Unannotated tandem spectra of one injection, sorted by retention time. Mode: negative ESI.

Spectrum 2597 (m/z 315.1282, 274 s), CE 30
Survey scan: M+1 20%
{"peaks": {"149.1551": 6, "151.0068": 27, "164.0137": 6, "315.1280": 100}}

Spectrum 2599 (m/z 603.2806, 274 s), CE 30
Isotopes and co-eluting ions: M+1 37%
{"peaks": {"135.0465": 5, "161.0233": 83, "173.0496": 10, "603.2820": 100}}

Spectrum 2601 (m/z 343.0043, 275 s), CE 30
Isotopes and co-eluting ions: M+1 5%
{"peaks": {"242.0228": 15, "254.0203": 12, "257.0454": 9, "270.0153": 15, "285.0409": 21, "313.0359": 100}}

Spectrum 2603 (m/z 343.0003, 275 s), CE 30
{"peaks": {"242.0204": 17, "257.0486": 7, "269.0461": 15, "270.0162": 17, "285.0403": 13, "313.0356": 100, "328.0563": 17}}

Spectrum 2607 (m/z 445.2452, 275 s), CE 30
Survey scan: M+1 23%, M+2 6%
{"peaks": {"325.0750": 100}}

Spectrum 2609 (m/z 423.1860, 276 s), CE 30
{"peaks": {"285.0409": 5, "313.0357": 78, "328.0592": 100, "343.0829": 25}}

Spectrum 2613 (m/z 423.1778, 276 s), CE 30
{"peaks": {"285.0407": 5, "313.0357": 79, "328.0592": 100, "343.0826": 26}}

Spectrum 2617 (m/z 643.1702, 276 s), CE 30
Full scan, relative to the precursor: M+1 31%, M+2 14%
{"peaks": {"161.0238": 17, "283.0144": 12, "299.0068": 31, "342.9969": 9, "395.1391": 15, "437.1498": 100, "481.1381": 16, "519.2253": 9, "557.1771": 12, "599.1837": 30}}

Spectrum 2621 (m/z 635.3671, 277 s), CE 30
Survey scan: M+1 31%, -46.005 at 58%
{"peaks": {"143.0360": 11, "161.0467": 7, "179.0571": 13, "367.2898": 15, "385.2940": 19, "529.3392": 100, "547.3502": 67}}

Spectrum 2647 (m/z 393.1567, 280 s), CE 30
{"peaks": {"255.0298": 12, "283.0251": 66, "298.0486": 100, "313.0721": 25}}

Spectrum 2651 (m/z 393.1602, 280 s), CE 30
{"peaks": {"255.0301": 11, "283.0250": 70, "298.0486": 100, "313.0718": 25}}

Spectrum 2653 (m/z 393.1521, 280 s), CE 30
{"peaks": {"255.0300": 14, "283.0249": 65, "298.0486": 100, "313.0720": 25}}

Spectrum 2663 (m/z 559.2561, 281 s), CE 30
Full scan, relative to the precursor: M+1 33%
{"peaks": {"161.0242": 100, "179.0357": 10, "427.7514": 5, "559.2575": 85}}

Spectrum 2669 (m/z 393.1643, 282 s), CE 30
{"peaks": {"255.0299": 12, "283.0250": 65, "298.0484": 100, "313.0723": 24}}

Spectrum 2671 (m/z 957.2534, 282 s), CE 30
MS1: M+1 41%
{"peaks": {"313.0718": 35, "393.0295": 100}}

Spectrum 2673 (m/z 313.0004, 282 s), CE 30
{"peaks": {"213.5411": 15, "255.0299": 26, "283.0256": 100}}

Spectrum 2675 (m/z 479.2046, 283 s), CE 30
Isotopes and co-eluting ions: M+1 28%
{"peaks": {"267.1957": 100, "293.1773": 38, "479.1974": 48}}

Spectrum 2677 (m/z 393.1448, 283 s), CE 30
{"peaks": {"255.0296": 12, "283.0251": 71, "283.1293": 4, "298.0487": 100, "313.0720": 25}}

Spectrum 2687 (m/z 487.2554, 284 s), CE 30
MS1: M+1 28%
{"peaks": {"161.0230": 100}}

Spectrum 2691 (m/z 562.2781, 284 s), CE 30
{"peaks": {"135.0452": 8, "161.0234": 100, "162.0279": 27, "179.0345": 12, "562.2753": 62}}

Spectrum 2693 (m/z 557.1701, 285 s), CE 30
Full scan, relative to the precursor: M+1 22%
{"peaks": {"179.0348": 17, "223.1807": 7, "256.9968": 78, "395.1385": 100, "557.1755": 26}}

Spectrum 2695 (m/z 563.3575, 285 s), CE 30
{"peaks": {"133.0292": 6, "135.0446": 6, "161.0241": 100, "161.1038": 4, "179.0349": 15, "477.2157": 5, "519.2244": 40}}

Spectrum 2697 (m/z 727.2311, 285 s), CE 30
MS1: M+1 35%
{"peaks": {"161.0238": 12, "299.0071": 20, "521.2097": 100, "565.1971": 33, "607.2552": 19, "683.2354": 42, "727.2245": 59}}

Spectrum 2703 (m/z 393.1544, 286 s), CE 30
{"peaks": {"255.0298": 11, "283.0252": 68, "298.0486": 100, "313.0723": 26}}

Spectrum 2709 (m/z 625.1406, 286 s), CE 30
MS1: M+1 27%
{"peaks": {"201.0183": 17, "300.0278": 100, "301.0363": 29, "579.1501": 13, "625.1455": 50}}

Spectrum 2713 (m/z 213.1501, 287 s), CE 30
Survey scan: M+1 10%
{"peaks": {"118.0145": 94, "153.9549": 100}}

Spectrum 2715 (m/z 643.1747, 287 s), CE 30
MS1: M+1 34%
{"peaks": {"299.0074": 37, "435.9200": 14, "437.1500": 100, "481.1375": 32}}

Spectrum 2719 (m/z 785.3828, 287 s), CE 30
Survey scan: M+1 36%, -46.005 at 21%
{"peaks": {"431.2646": 13, "575.3120": 18, "593.3202": 100, "739.3763": 97}}

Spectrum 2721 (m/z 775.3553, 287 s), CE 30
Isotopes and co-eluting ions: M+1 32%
{"peaks": {"162.9874": 11, "431.2675": 35, "593.3198": 63, "739.3751": 100, "775.3531": 38}}

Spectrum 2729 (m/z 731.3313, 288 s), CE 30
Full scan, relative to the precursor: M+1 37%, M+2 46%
{"peaks": {"549.2923": 100, "695.3538": 75}}

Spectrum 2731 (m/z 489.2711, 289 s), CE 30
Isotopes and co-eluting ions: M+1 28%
{"peaks": {"133.0300": 29, "161.0241": 100}}

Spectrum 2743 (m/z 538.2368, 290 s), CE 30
{"peaks": {"161.0233": 37, "173.0459": 100, "375.0697": 44, "376.0771": 58, "433.2810": 81}}

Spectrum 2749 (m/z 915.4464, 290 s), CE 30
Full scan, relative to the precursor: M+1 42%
{"peaks": {"741.3927": 22, "915.4452": 100}}

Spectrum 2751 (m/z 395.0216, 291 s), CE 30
{"peaks": {"165.0199": 33, "176.8939": 9, "283.0250": 54, "285.0307": 39, "289.9120": 9, "298.0494": 100, "300.0249": 25, "300.0529": 35, "315.0603": 37}}

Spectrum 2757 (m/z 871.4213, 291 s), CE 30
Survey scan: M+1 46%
{"peaks": {"697.3672": 37, "871.4188": 100}}

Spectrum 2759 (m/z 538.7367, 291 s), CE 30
{"peaks": {"161.0242": 100, "173.0456": 58, "366.9001": 13}}

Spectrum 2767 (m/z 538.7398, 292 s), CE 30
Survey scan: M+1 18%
{"peaks": {"161.0246": 77, "173.0447": 84, "307.4624": 20, "433.2814": 100}}

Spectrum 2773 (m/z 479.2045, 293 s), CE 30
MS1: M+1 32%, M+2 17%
{"peaks": {"161.0249": 30, "162.0300": 24, "167.0121": 10, "267.1955": 100, "293.1789": 30, "311.1862": 17, "479.2004": 37}}

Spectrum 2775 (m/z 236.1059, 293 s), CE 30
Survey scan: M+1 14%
{"peaks": {"148.0530": 53, "177.0922": 100}}

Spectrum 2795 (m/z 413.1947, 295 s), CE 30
{"peaks": {"181.1208": 31, "245.1495": 13, "245.1758": 100, "334.4057": 14}}

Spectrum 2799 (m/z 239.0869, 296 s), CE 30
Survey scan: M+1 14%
{"peaks": {"139.0394": 100}}

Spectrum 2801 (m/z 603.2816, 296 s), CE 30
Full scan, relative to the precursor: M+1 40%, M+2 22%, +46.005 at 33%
{"peaks": {"161.0243": 100, "603.2821": 100}}

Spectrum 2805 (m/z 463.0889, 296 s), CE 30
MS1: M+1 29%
{"peaks": {"300.0284": 100}}

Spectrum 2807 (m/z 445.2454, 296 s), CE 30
{"peaks": {"362.1234": 100}}

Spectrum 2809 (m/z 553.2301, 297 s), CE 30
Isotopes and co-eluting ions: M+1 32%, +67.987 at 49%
{"peaks": {"127.0009": 100}}

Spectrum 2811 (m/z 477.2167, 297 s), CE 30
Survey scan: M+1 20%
{"peaks": {"161.0245": 100}}

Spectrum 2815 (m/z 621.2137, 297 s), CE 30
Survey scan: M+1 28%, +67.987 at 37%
{"peaks": {"127.0020": 64, "179.0556": 100, "467.2237": 80}}

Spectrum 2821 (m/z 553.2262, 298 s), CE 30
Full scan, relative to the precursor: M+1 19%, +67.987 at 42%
{"peaks": {"127.0014": 100}}

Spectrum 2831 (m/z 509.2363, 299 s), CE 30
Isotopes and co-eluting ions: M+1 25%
{"peaks": {"127.0013": 100}}

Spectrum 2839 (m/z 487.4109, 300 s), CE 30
{"peaks": {"101.0247": 100, "122.9929": 40}}

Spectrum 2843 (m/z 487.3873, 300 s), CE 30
{"peaks": {"113.0247": 100}}

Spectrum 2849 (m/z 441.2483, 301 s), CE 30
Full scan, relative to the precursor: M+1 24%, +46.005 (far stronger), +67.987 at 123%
{"peaks": {"162.0976": 100}}

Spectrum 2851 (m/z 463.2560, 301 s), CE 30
{"peaks": {"300.0298": 100, "301.0339": 22}}

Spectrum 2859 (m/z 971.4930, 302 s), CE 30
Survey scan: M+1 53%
{"peaks": {"149.0460": 59, "161.0474": 79, "221.0668": 77, "323.2759": 19, "441.2550": 100, "904.6645": 22}}

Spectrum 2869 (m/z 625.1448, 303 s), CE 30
{"peaks": {"178.9984": 12, "300.0293": 100, "301.0418": 17, "625.1403": 49}}

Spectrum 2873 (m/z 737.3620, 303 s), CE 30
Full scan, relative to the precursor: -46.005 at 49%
{"peaks": {"293.0930": 11, "293.2123": 100, "397.1347": 55, "415.1448": 29}}

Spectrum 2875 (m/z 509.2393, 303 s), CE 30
{"peaks": {"173.0466": 100}}

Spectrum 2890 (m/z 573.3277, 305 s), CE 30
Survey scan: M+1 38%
{"peaks": {"467.2999": 100}}

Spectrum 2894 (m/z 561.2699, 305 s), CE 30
{"peaks": {"161.0251": 100, "561.2666": 77}}

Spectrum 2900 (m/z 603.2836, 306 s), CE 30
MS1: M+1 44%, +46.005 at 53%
{"peaks": {"161.0255": 100, "603.2833": 95}}

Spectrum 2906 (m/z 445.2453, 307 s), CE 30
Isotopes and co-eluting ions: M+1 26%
{"peaks": {"130.6709": 56, "228.9734": 54, "233.1190": 53, "325.1483": 100}}

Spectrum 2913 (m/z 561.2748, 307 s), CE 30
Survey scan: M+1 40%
{"peaks": {"161.0237": 100, "561.2711": 82}}

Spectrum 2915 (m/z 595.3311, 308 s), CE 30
{"peaks": {"433.2813": 10, "595.3358": 100}}

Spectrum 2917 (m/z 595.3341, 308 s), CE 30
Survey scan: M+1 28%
{"peaks": {"595.3330": 100}}

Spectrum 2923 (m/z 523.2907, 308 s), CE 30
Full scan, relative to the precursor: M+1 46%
{"peaks": {"161.0246": 62, "172.9630": 10, "431.2426": 100, "449.2526": 33, "523.2877": 36}}

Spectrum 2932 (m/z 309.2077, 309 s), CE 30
{"peaks": {"197.1163": 100}}

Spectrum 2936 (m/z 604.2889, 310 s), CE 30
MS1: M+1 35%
{"peaks": {"161.0244": 100, "162.0275": 24, "604.2872": 79}}

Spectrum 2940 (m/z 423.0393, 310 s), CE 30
{"peaks": {"313.0364": 87, "328.0610": 100, "343.0824": 31}}

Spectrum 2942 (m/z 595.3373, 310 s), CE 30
{"peaks": {"433.2806": 16, "595.3349": 100}}

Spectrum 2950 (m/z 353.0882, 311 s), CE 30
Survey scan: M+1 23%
{"peaks": {"191.0555": 100}}

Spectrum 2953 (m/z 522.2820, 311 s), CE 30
{"peaks": {"161.0241": 73, "162.0285": 29, "430.2365": 100, "448.2411": 73, "522.2831": 65}}

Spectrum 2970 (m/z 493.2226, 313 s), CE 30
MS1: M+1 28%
{"peaks": {"249.1895": 34, "293.1768": 100}}

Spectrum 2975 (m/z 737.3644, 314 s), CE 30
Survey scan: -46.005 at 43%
{"peaks": {"293.2110": 100, "397.1360": 98, "415.1459": 79}}

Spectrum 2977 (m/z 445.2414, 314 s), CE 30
{"peaks": {"267.1465": 100}}

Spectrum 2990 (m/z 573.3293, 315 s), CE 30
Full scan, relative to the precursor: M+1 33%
{"peaks": {"291.1988": 100}}

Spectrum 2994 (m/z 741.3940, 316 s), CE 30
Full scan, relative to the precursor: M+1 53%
{"peaks": {"741.3954": 100}}

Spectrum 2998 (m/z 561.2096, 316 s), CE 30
{"peaks": {"135.0447": 11, "161.0244": 100, "179.0336": 24, "293.1755": 27, "325.2025": 60}}

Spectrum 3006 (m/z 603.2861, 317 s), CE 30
{"peaks": {"161.0232": 88, "603.2849": 100}}

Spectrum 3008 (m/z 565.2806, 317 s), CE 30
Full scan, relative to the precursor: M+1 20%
{"peaks": {"259.5712": 100}}

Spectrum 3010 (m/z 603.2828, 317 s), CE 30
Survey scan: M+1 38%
{"peaks": {"135.0432": 21, "161.0247": 94, "179.0338": 25, "603.2842": 100}}

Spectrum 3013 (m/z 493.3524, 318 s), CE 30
{"peaks": {"185.0209": 5, "193.1595": 3, "249.1857": 31, "275.1662": 11, "281.2120": 7, "293.1760": 100, "307.1907": 6, "325.2030": 39}}

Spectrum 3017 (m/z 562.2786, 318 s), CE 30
{"peaks": {"135.0460": 27, "161.0238": 100, "162.0281": 51, "294.1787": 31, "562.2748": 57}}

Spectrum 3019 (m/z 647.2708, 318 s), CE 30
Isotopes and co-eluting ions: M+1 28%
{"peaks": {"161.0246": 48, "603.2831": 100}}

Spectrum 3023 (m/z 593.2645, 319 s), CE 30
{"peaks": {"121.0286": 21, "225.0086": 17, "593.2639": 100}}

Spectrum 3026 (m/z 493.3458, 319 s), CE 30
{"peaks": {"185.0214": 4, "249.1861": 29, "275.1655": 9, "281.2126": 7, "293.1764": 100, "307.1907": 5, "325.2036": 39}}

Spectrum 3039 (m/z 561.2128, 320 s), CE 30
{"peaks": {"161.0244": 100, "179.0349": 26, "293.1757": 44, "325.2021": 80}}

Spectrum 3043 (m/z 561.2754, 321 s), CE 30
{"peaks": {"161.0239": 100, "293.1758": 35, "325.2004": 58, "493.2232": 12, "561.2720": 38}}

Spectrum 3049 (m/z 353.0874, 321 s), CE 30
{"peaks": {"191.0560": 100}}

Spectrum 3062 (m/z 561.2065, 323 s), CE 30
{"peaks": {"161.0235": 100, "249.1820": 10, "293.1764": 78, "325.2036": 72}}

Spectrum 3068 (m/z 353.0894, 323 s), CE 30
{"peaks": {"191.0559": 100}}

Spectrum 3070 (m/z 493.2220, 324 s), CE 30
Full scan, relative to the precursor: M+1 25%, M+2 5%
{"peaks": {"167.0112": 9, "249.1856": 26, "275.1637": 8, "281.2119": 10, "293.1759": 100, "307.1921": 4, "325.2027": 33}}

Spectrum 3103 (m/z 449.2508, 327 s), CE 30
{"peaks": {"161.0237": 100, "162.0267": 24, "320.6638": 12}}

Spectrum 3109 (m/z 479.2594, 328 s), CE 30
{"peaks": {"161.0245": 100, "447.2403": 22}}

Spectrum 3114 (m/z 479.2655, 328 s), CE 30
{"peaks": {"161.0240": 100, "285.2068": 19, "291.7307": 4, "447.2386": 20}}

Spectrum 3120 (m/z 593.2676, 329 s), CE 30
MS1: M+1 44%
{"peaks": {"225.0064": 12, "476.7561": 4, "593.2644": 100}}

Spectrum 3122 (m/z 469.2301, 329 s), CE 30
{"peaks": {"135.0432": 67, "161.0237": 100}}

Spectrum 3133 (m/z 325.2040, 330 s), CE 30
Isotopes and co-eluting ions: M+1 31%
{"peaks": {"275.1663": 100}}

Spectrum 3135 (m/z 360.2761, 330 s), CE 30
{"peaks": {"335.0329": 100}}

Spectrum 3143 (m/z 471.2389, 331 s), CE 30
{"peaks": {"161.0214": 88, "471.2365": 100}}

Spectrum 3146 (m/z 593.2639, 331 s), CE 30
{"peaks": {"142.9032": 21, "593.2657": 100}}

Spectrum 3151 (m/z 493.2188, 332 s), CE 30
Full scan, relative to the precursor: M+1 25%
{"peaks": {"249.1853": 76, "293.1748": 100, "325.1659": 11, "325.2039": 32}}

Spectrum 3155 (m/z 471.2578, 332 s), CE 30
{"peaks": {"187.6942": 100}}

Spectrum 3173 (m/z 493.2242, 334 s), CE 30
{"peaks": {"281.2116": 54, "293.1767": 100, "391.1680": 33}}

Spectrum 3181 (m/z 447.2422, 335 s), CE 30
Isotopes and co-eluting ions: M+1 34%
{"peaks": {"135.0450": 30, "152.9961": 16, "161.0239": 100, "279.2357": 18, "285.2071": 22}}

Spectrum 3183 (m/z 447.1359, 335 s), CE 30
{"peaks": {"135.0453": 13, "152.9988": 17, "161.0253": 51, "279.2335": 24, "447.1348": 100}}

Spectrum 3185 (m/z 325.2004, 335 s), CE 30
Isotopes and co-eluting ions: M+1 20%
{"peaks": {"249.1876": 59, "275.1664": 100}}

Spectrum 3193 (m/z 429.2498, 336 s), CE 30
{"peaks": {"276.6688": 100}}

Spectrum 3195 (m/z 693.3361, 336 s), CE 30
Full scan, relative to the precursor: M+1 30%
{"peaks": {"249.1865": 54, "397.1367": 100}}

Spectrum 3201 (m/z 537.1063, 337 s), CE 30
{"peaks": {"201.0161": 39, "357.0632": 24, "375.0729": 100}}

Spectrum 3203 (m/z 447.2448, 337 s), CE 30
{"peaks": {"161.0252": 100, "279.9982": 34}}

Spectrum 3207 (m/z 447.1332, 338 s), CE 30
{"peaks": {"130.6842": 6, "161.0233": 75, "279.2326": 20, "447.1339": 100}}

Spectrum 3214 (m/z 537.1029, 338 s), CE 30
{"peaks": {"375.0714": 100}}

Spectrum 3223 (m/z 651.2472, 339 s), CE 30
{"peaks": {"613.6091": 14, "651.2517": 100}}

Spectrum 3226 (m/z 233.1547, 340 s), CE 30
{"peaks": {"149.3033": 16, "233.1540": 100}}

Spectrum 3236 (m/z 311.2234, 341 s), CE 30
{"peaks": {"183.0114": 100}}

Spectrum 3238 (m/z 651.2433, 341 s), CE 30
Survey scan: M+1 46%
{"peaks": {"591.2272": 16, "601.6871": 3, "651.2516": 100}}

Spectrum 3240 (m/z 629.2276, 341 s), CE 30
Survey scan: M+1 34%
{"peaks": {"468.1842": 100}}

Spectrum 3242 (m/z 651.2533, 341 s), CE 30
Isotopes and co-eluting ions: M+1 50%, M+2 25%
{"peaks": {"651.2493": 100}}

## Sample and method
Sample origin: Ipomoea batatas
Instrument: Shimadzu LCMS-9030
Preparation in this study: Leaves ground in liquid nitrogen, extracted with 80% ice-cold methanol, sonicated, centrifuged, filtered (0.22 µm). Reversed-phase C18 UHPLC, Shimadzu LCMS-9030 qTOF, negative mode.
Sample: strain: Bellevue; extract: 80% methanol; method: reversed-phase C18, negative mode, Shimadzu LCMS-9030 qTOF; material: leaves; chromatography: Reversed phase; Shim pack Velox C18 (100 x 2.1 mm, 2.7 um)
Title: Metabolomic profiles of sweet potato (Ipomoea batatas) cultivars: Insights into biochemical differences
